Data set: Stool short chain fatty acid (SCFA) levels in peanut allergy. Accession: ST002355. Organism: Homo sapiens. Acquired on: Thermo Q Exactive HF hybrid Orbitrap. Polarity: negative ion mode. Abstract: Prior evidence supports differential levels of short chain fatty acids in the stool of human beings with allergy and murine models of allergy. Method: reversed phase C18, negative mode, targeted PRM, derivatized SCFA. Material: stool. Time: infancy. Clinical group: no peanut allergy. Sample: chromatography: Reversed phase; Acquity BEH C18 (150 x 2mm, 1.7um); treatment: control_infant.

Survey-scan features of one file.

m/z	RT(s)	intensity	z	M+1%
204.966	324	4.4e3	-	-
334.881	324	4.0e3	-	-
248.891	324	3.9e3	-	-
235.862	324	1.1e4	-	-
290.053	324	6.2e3	-	-
292.094	324	5.7e3	-	-
406.087	324	5.6e3	-	-
163.897	324	5.3e3	-	-
181.897	324	4.3e3	-	-
215.092	324	7.4e3	-	-
191.930	324	6.7e3	-	-
180.923	324	6.7e3	-	-
387.115	324	4.1e3	-	-
405.876	325	4.5e3	-	-
162.982	325	4.0e3	-	-
230.900	325	5.2e3	-	-
385.868	325	4.2e3	-	-
180.812	325	4.0e3	-	-
373.905	325	4.0e3	-	-
164.046	325	4.2e3	-	-
355.862	325	3.9e3	-	-
316.849	325	3.7e3	-	-
283.954	325	4.9e3	-	-
345.132	326	7.1e3	-	-
282.073	326	6.4e3	-	-
240.903	326	4.7e3	-	-
433.837	326	4.5e3	-	-
223.047	326	5.5e3	-	-
243.956	326	3.9e3	-	-
179.034	327	4.2e3	-	-
180.912	327	3.6e3	-	-
168.923	327	3.6e3	-	-
201.076	327	4.0e3	-	-
235.991	327	1.1e4	-	-
303.938	327	4.0e3	-	-
235.962	327	3.7e3	-	-
164.034	327	5.6e3	-	-
157.871	328	9.8e3	-	-
442.894	328	8.8e3	-	-
402.899	328	5.3e3	-	-
339.100	328	4.0e3	-	-
207.012	328	1.2e4	-	-
163.039	328	5.1e3	-	-
226.900	328	4.1e3	-	-
198.046	328	3.6e3	-	-
208.973	328	3.9e3	-	-
354.896	329	4.6e3	-	-
342.948	329	3.8e3	-	-
157.871	329	9.0e3	-	-
320.958	329	8.9e3	-	-
194.988	329	4.5e3	-	-
492.806	329	4.4e3	-	-
161.045	329	3.8e3	-	-
287.063	329	6.8e3	-	-
257.909	329	4.8e3	-	-
249.031	329	4.4e3	-	-
292.055	329	1.2e4	-	-
366.172	329	8.5e3	-	-
180.929	329	6.9e3	-	-
260.044	329	6.5e3	-	-
180.923	329	6.5e3	-	-
376.904	329	5.7e3	-	-
322.956	329	5.2e3	-	-
263.889	329	4.5e3	-	-
171.019	329	4.4e3	-	-
410.812	329	3.9e3	-	-
174.997	330	7.8e3	-	-
378.106	330	6.8e3	-	-
196.943	330	5.4e3	-	-
438.874	330	4.4e3	-	-
154.014	330	4.0e3	-	-
368.890	330	1.1e4	-	-
244.888	330	5.5e3	-	-
196.894	330	4.9e3	-	-
276.922	330	4.6e3	-	-
204.936	330	4.0e3	-	-
316.875	330	3.9e3	-	-
235.990	330	1.2e4	-	-
214.892	330	3.7e3	-	-
180.083	330	1.4e4	-	-
285.927	330	4.7e3	-	-
316.887	330	4.6e3	-	-
226.900	330	4.5e3	-	-
323.909	330	4.2e3	-	-
231.871	330	4.0e3	-	-
298.941	330	3.7e3	-	-
327.921	331	7.9e3	-	-
224.803	331	5.1e3	-	-
244.948	331	5.2e3	-	-
218.934	331	4.7e3	-	-
171.102	331	4.0e3	-	-
258.038	331	3.6e3	-	-
356.888	332	4.4e3	-	-
275.994	332	4.3e3	-	-
249.919	332	4.1e3	-	-
280.927	332	9.4e3	-	-
255.922	332	6.0e3	-	-
168.923	332	4.2e3	-	-
154.932	332	4.1e3	-	-
187.873	332	3.9e3	-	-
157.872	332	1.0e4	-	-
278.018	332	6.3e3	-	-
468.897	332	6.1e3	-	-
318.875	332	5.9e3	-	-
328.894	332	4.1e3	-	-
244.040	332	3.9e3	-	-
373.905	332	3.8e3	-	-
176.817	332	1.3e4	-	-
395.961	332	4.7e3	-	-
254.906	332	4.3e3	-	-
226.900	332	4.0e3	-	-
255.882	332	3.6e3	-	-
235.861	333	1.1e4	-	-
155.931	333	5.0e3	-	-
303.932	333	4.2e3	-	-
314.874	333	3.9e3	-	-
218.015	333	1.7e4	-	-
392.952	333	1.1e4	-	-
180.923	333	7.6e3	-	-
387.115	333	5.0e3	-	-
390.901	333	5.0e3	-	-
240.126	333	4.9e3	-	-
217.021	333	4.6e3	-	-
314.935	333	4.0e3	-	-
213.022	333	4.3e3	-	-
295.031	333	3.9e3	-	-
395.909	333	3.8e3	-	-
336.891	333	3.6e3	-	-
279.938	334	8.8e3	-	-
324.964	334	7.9e3	-	-
310.068	334	7.8e3	-	-
392.121	334	5.4e3	-	-
292.058	334	5.2e3	-	-
300.067	334	5.1e3	-	-
376.904	334	4.6e3	-	-
311.852	334	4.3e3	-	-
298.887	334	4.2e3	-	-
430.928	334	4.1e3	-	-
316.875	334	4.0e3	-	-
168.980	334	3.9e3	-	-
180.812	334	5.4e3	-	-
319.888	334	4.3e3	-	-
327.859	334	4.1e3	-	-
171.019	334	5.6e3	-	-
216.013	334	5.1e3	-	-
180.084	334	1.5e4	-	-
298.940	334	4.9e3	-	-
267.046	334	4.4e3	-	-
287.913	334	4.1e3	-	-
240.903	334	3.9e3	-	-
277.940	335	1.6e4	-	-
163.896	335	3.7e3	-	-
191.930	335	5.8e3	-	-
336.024	335	5.3e3	-	-
239.129	335	4.3e3	-	-
324.943	335	3.9e3	-	-
353.080	335	3.8e3	-	-
226.047	335	5.6e3	-	-
226.900	335	4.9e3	-	-
199.097	335	4.7e3	-	-
259.014	335	4.6e3	-	-
290.036	335	4.4e3	-	-
391.981	335	4.3e3	-	-
159.886	335	4.2e3	-	-
168.923	335	4.1e3	-	-
396.985	336	1.7e4	-	-
378.009	336	1.3e4	-	-
179.997	336	1.1e4	-	-
410.020	336	9.1e3	-	-
332.003	336	5.2e3	-	-
366.043	336	4.1e3	-	-
221.800	336	4.1e3	-	-
442.991	336	2.0e4	-	-
337.040	336	1.8e4	-	-
350.030	336	1.7e4	-	-
234.052	336	1.7e4	-	-
382.021	336	1.7e4	-	-
315.058	336	1.3e4	-	-
351.988	336	1.3e4	-	-
288.039	336	1.1e4	-	-
372.021	336	1.0e4	-	-
227.038	336	8.9e3	-	-
450.008	336	7.2e3	-	-
486.955	336	6.8e3	-	-
464.972	336	6.6e3	-	-
336.015	336	5.4e3	-	-
285.927	336	4.9e3	-	-
445.996	336	4.4e3	-	-
380.006	336	4.4e3	-	-
163.039	336	4.3e3	-	-
164.046	336	4.1e3	-	-
186.113	336	3.9e3	-	-
306.071	336	3.9e3	-	-
366.055	336	1.8e4	-	-
350.040	336	1.3e4	-	-
456.025	336	1.2e4	-	-
372.012	336	1.1e4	-	-
404.003	336	5.8e3	-	-
433.837	336	5.2e3	-	-
318.875	336	4.6e3	-	-
186.001	336	4.2e3	-	-
249.032	336	4.0e3	-	-
387.115	336	3.6e3	-	-
418.967	337	1.5e4	-	-
334.881	337	4.1e3	-	-
280.919	337	5.0e3	-	-
276.922	337	4.3e3	-	-
492.973	337	4.3e3	-	-
204.936	337	3.7e3	-	-
172.982	337	3.7e3	-	-
206.057	337	9.4e3	-	-
323.909	337	5.0e3	-	-
166.926	338	9.4e3	-	-
252.136	338	6.4e3	-	-
411.855	338	5.3e3	-	-
189.029	338	4.1e3	-	-
257.819	338	4.1e3	-	-
303.932	338	4.0e3	-	-
159.868	338	5.2e3	-	-
186.887	338	5.8e3	-	-
389.892	338	4.9e3	-	-
462.879	338	4.7e3	-	-
213.887	338	3.8e3	-	-
402.899	338	3.8e3	-	-
235.990	338	1.2e4	-	-
174.996	338	7.6e3	-	-
181.016	338	6.0e3	-	-
489.871	338	4.7e3	-	-
196.894	338	4.5e3	-	-
390.902	338	3.9e3	-	-
166.907	339	4.6e3	-	-
336.891	339	4.2e3	-	-
154.014	339	4.1e3	-	-
231.871	339	4.0e3	-	-
180.813	339	5.3e3	-	-
406.101	339	4.7e3	-	-
159.102	339	4.3e3	-	-
193.926	339	4.0e3	-	-
334.881	339	3.7e3	-	-
360.095	339	5.5e3	-	-
274.960	339	3.8e3	-	-
414.103	340	7.3e3	-	-
345.132	340	5.8e3	-	-
436.877	340	5.2e3	-	-
336.082	340	4.9e3	-	-
286.970	340	4.6e3	-	-
181.917	341	5.0e3	-	-
179.034	341	4.3e3	-	-
283.954	341	4.1e3	-	-
197.122	341	2.2e4	-	-
194.103	341	6.4e3	-	-
376.904	342	6.6e3	-	-
433.837	342	4.4e3	-	-
164.046	342	4.2e3	-	-
318.875	342	4.0e3	-	-
296.890	342	6.1e3	-	-
211.097	342	5.2e3	-	-
430.928	342	5.2e3	-	-
151.050	342	1.8e4	-	-
296.968	342	8.5e3	-	-
163.039	342	5.5e3	-	-
259.934	343	1.8e4	-	-
236.759	343	1.0e4	-	-
254.926	343	1.5e4	-	-
310.971	343	7.2e3	-	-
399.957	344	1.1e4	-	-
227.982	344	1.5e4	-	-
271.065	344	1.1e4	-	-
300.932	344	1.8e4	-	-
157.871	344	1.2e4	-	-
228.963	344	1.0e4	-	-
179.065	344	9.9e3	-	-
362.941	344	2.2e4	-	-
308.916	344	1.6e4	-	-
340.003	344	1.5e4	-	-
317.951	344	1.4e4	-	-
235.862	344	1.3e4	-	-
298.970	344	1.3e4	-	-
150.019	345	1.9e4	-	-
307.001	345	1.8e4	-	-
231.030	345	1.0e4	-	-
323.136	345	9.7e3	-	-
297.001	345	9.0e3	-	-
196.343	345	2.2e4	-	-
371.983	345	2.0e4	-	-
193.341	345	1.9e4	-	-
305.994	345	1.8e4	-	-
394.891	345	1.6e4	-	-
181.080	345	1.5e4	-	-
400.909	345	1.5e4	-	-
407.991	345	1.4e4	-	-
407.970	345	2.1e4	-	-
234.049	345	2.1e4	-	-
443.865	345	2.1e4	-	-
372.902	345	1.2e4	-	-
411.063	345	1.2e4	-	-
273.092	345	1.9e4	-	-
334.911	345	1.9e4	-	-
160.892	345	1.8e4	-	-
315.012	345	1.5e4	-	-
206.567	345	1.5e4	-	-
445.052	346	2.2e4	-	-
302.975	346	1.9e4	-	-
200.166	346	1.8e4	-	-
294.970	346	1.5e4	-	-
477.973	346	2.2e4	-	-
301.984	346	2.2e4	-	-
167.034	346	1.8e4	-	-
404.972	346	1.5e4	-	-
194.775	346	2.2e4	-	-
329.155	346	1.6e4	-	-
453.055	346	2.2e4	-	-
325.901	346	1.3e4	-	-
300.902	347	2.0e4	-	-
285.092	347	2.0e4	-	-
214.879	347	1.8e4	-	-
231.030	347	1.7e4	-	-
396.938	347	1.5e4	-	-
235.990	347	1.3e4	-	-
309.048	347	2.2e4	-	-
226.927	347	2.0e4	-	-
243.947	347	2.0e4	-	-
297.978	347	1.8e4	-	-
305.994	347	1.6e4	-	-
399.957	347	1.4e4	-	-
344.936	347	1.4e4	-	-
174.914	347	1.1e4	-	-
188.224	348	2.1e4	-	-
176.960	348	1.8e4	-	-
356.831	348	1.8e4	-	-
322.904	348	1.7e4	-	-
191.107	348	1.7e4	-	-
227.982	348	1.6e4	-	-
282.073	348	1.3e4	-	-
178.061	348	8.9e3	-	-
209.926	348	1.8e4	-	-
220.965	348	1.4e4	-	-
270.073	348	1.4e4	-	-
400.909	348	1.4e4	-	-
310.971	348	1.3e4	-	-
310.054	348	2.0e4	-	-
150.982	348	1.8e4	-	-
157.871	348	1.8e4	-	-
246.965	348	1.6e4	-	-
153.932	348	1.6e4	-	-
309.870	348	1.3e4	-	-
209.935	348	1.3e4	-	-
170.985	348	1.3e4	-	-
194.776	348	1.3e4	-	-
185.406	348	1.2e4	-	-
275.906	348	1.0e4	-	-
229.972	348	9.7e3	-	-
296.089	349	1.5e4	-	-
248.900	349	1.2e4	-	-
236.759	349	1.2e4	-	-
182.896	349	7.7e3	-	-
236.104	349	1.1e4	-	-
288.900	349	1.1e4	-	-
234.912	349	1.6e4	-	-
226.110	349	1.5e4	-	-
433.871	349	1.2e4	-	-
172.097	349	1.1e4	-	-
430.928	349	9.2e3	-	-
294.970	349	8.5e3	-	-
259.909	349	5.5e3	-	-
488.829	349	9.6e3	-	-
159.868	349	7.9e3	-	-
308.147	349	7.4e3	-	-
343.867	350	1.3e4	-	-
370.886	350	8.5e3	-	-
424.818	350	1.1e4	-	-
154.990	350	9.6e3	-	-
180.929	350	8.9e3	-	-
156.915	350	7.7e3	-	-
321.904	350	7.7e3	-	-
285.927	350	7.4e3	-	-
342.094	350	6.7e3	-	-
355.894	350	5.7e3	-	-
162.019	350	1.2e4	-	-
323.900	350	7.1e3	-	-
367.907	350	6.4e3	-	-
221.800	350	6.2e3	-	-
171.027	350	6.0e3	-	-
174.001	350	5.5e3	-	-
254.926	350	1.4e4	-	-
183.027	350	1.0e4	-	-
169.050	350	5.9e3	-	-
291.875	350	5.9e3	-	-
377.858	350	5.8e3	-	-
236.912	350	5.7e3	-	-
239.053	350	4.6e3	-	-
225.915	351	9.2e3	-	-
222.906	351	7.5e3	-	-
181.015	351	6.9e3	-	-
213.982	351	5.6e3	-	-
216.919	351	5.5e3	-	-
315.864	351	5.2e3	-	-
191.930	351	5.2e3	-	-
207.051	351	5.2e3	-	-
320.886	351	5.1e3	-	-
